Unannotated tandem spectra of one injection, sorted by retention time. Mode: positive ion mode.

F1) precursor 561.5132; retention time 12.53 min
559.701 100
561.515 82
559.568 76
91.018 35
201.024 28
80.982 27
206.947 26
102.880 25
515.493 25
422.266 24
289.066 23
167.164 23
296.996 23
301.246 23
250.949 22
138.953 21
49.907 20
497.485 19

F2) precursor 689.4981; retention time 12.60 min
689.498 100
686.438 31
218.927 25
241.071 22
465.246 20
559.532 19
578.382 17
80.957 17
69.027 15
158.969 15
356.208 15
518.334 15
174.970 15
301.067 15
120.094 15
197.083 15
577.367 15
579.387 14

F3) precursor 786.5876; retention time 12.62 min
786.586 100
184.076 24
784.573 22
124.094 18
87.053 18
203.132 16
352.222 14
177.121 14
226.954 14
90.982 14
410.788 13
610.596 13
394.190 12
270.978 12
206.138 12
216.925 11
451.254 11
515.304 11

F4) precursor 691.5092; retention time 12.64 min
691.511 100
689.492 32
579.381 17
577.372 9
581.390 6
241.073 6
355.159 5
578.367 5
199.966 5
80.957 5
243.089 5
688.434 5
158.964 4
215.170 4
202.971 4
309.276 4
467.273 4
485.814 4

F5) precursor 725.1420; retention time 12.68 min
685.439 100
87.051 37
686.433 35
721.543 29
722.604 28
725.141 28
258.163 26
101.105 26
200.123 25
203.131 24
257.156 20
216.924 20
550.013 19
283.293 19
244.175 19
287.187 19
157.109 19
371.157 19

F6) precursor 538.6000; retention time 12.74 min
264.308 100
282.321 40
265.312 31
336.858 15
471.411 14
135.026 13
311.339 12
252.309 11
235.171 10
256.300 9
254.258 9
289.196 8
235.055 8
299.360 8
236.108 8
165.160 8
501.495 8
536.397 8

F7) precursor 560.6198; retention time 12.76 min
560.622 100
357.222 21
227.001 15
313.980 13
178.067 13
163.037 12
515.437 12
557.584 12
284.932 12
145.026 11
233.138 11
139.110 11
162.093 11
515.594 11
545.962 11
121.021 10
81.096 10
91.005 10

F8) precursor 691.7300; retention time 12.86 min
689.715 100
691.729 99
689.665 46
577.551 43
560.681 35
466.388 25
216.991 23
227.025 22
465.380 19
689.855 18
159.020 17
273.976 16
653.234 16
373.039 15
233.187 15
353.092 15
577.677 15
203.198 15

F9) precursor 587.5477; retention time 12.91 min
587.549 100
233.086 19
585.358 19
216.957 16
135.009 15
530.271 15
93.861 14
192.160 14
471.345 14
326.829 14
184.984 14
324.895 14
457.138 14
176.123 13
270.874 13
278.942 13
299.155 13
346.130 13

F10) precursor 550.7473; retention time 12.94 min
550.750 100
105.018 18
357.227 17
111.135 15
216.976 15
133.120 14
381.707 14
298.042 14
326.702 13
359.078 13
271.185 13
409.445 13
177.155 12
416.096 12
548.515 12
91.021 12
467.115 12
163.035 11

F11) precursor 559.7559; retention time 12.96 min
559.753 100
159.034 21
242.953 19
91.023 18
465.054 14
149.062 13
259.034 13
516.623 13
178.210 12
305.086 12
536.620 11
557.672 11
217.030 11
500.388 11
557.619 10
458.474 10
367.338 10
503.502 10

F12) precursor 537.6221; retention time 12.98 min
537.621 100
535.618 12
336.941 11
149.018 9
227.053 7
314.840 7
490.023 7
369.363 7
274.801 7
343.271 7
519.303 7
163.070 7
274.047 7
425.390 7
185.972 7
381.960 7
108.015 6
159.039 6

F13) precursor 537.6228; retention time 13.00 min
537.622 100
106.145 3
369.360 3
535.559 3
271.263 3
303.285 3
109.030 2
487.540 2
133.052 2
299.110 2
499.479 2
355.967 2
271.209 2
475.967 2
231.085 2
371.376 2
516.047 2
162.121 2

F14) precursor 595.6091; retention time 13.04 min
537.624 100
538.632 48
294.125 18
91.021 16
313.143 15
219.019 15
257.028 15
227.060 14
289.110 14
592.644 14
136.150 13
323.254 13
182.036 12
592.930 12
209.771 12
231.122 12
539.649 11
409.167 11

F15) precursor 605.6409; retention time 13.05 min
537.625 100
538.627 42
603.666 21
540.630 11
539.629 11
377.185 6
213.145 6
319.288 6
603.720 6
221.075 6
277.220 5
403.428 5
603.565 5
197.161 5
217.023 5
370.320 5
556.218 5
159.037 5

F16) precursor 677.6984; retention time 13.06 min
677.699 100
537.617 93
538.626 67
539.633 25
203.101 17
663.006 15
83.051 15
278.304 14
297.257 14
313.301 14
319.089 14
417.425 14
419.491 14
123.137 14
538.679 14
244.057 13
373.379 13
631.676 12

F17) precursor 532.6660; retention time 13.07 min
143.082 100
115.079 43
329.352 28
89.051 27
144.084 23
330.354 19
91.866 12
260.989 11
90.056 11
395.310 11
161.100 10
145.083 10
174.129 10
530.693 10
105.050 9
91.022 9
133.092 9
379.973 9

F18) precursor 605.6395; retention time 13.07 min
537.622 100
603.662 27
538.631 20
539.620 14
469.440 7
537.461 7
441.397 7
457.498 7
87.087 6
143.084 6
149.033 6
352.062 6
307.371 6
505.559 6
481.532 5
540.716 5
538.744 5
219.007 5

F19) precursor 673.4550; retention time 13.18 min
537.463 100
538.467 66
539.464 25
226.980 14
273.033 11
158.999 11
157.168 11
99.106 10
401.247 10
90.997 9
671.447 9
527.811 9
670.014 9
379.296 8
242.958 8
540.466 8
335.084 8
460.067 8

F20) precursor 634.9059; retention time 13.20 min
226.965 100
158.977 29
362.942 17
631.434 10
430.932 10
176.099 9
90.989 9
112.067 9
297.006 8
299.002 7
360.856 7
227.970 7
294.885 7
176.828 7
294.952 7
228.963 7
313.249 7
450.101 7

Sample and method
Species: Mus musculus
Instrument: maXis
Sex: female
Extract: ethanol-water (9:1)
Genotype: germ free
Method: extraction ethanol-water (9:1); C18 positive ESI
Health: healthy
Project: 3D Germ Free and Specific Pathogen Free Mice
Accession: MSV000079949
